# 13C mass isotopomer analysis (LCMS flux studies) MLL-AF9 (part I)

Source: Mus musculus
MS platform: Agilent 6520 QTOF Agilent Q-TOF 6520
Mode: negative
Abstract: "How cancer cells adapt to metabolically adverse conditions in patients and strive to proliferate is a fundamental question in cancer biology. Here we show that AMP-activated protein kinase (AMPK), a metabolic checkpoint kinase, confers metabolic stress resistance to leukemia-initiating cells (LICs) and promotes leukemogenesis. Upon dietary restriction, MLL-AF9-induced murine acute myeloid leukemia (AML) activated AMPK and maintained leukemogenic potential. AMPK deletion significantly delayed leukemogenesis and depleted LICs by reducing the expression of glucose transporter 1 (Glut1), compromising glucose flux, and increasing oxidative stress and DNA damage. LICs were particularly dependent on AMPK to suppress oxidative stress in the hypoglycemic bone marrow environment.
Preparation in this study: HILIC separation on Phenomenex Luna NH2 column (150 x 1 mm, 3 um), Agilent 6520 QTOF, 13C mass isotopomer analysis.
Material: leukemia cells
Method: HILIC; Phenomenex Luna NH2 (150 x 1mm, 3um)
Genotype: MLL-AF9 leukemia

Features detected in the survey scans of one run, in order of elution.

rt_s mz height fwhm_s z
2013 821.585 4.8e3 28 -
2015 776.563 1.2e3 76 -
2016 675.337 1.5e3 71 -
2017 625.459 2.0e3 101 -
2017 423.094 1.2e3 34 -
2018 795.560 1.4e3 30 -
2019 368.243 2.6e3 7 -
2020 210.931 1.3e3 67 -
2021 331.099 1.5e3 31 -
2022 359.116 1.4e3 43 -
2022 630.533 1.3e3 62 -
2024 830.605 1.5e3 65 -
2024 795.553 1.5e3 14 -
2024 347.086 1.2e3 8 -
2025 658.564 1.3e3 42 -
2026 329.091 2.0e3 74 -
2026 466.147 1.9e3 31 -
2027 445.225 1.3e3 19 -
2028 679.541 1.6e3 76 -
2032 756.553 3.0e3 137 -
2032 261.056 1.7e3 52 -
2033 580.082 1.5e3 24 -
2034 821.598 2.5e3 14 -
2036 890.639 2.8e3 77 -
2036 671.617 1.7e3 53 -
2036 664.534 1.2e3 68 -
2037 445.226 1.6e3 57 -
2038 826.504 1.4e3 67 -
2038 479.173 1.3e3 47 -
2040 671.612 1.6e3 34 -
2041 330.078 1.4e3 34 -
2043 312.909 1.8e3 11 -
2043 388.130 1.5e3 72 -
2043 809.582 1.2e3 50 -
2044 657.531 1.7e3 126 -
2045 671.619 1.6e3 8 -
2045 629.527 1.4e3 33 -
2047 770.565 1.4e3 9 -
2048 516.283 1.2e3 35 -
2051 515.284 2.4e3 12 -
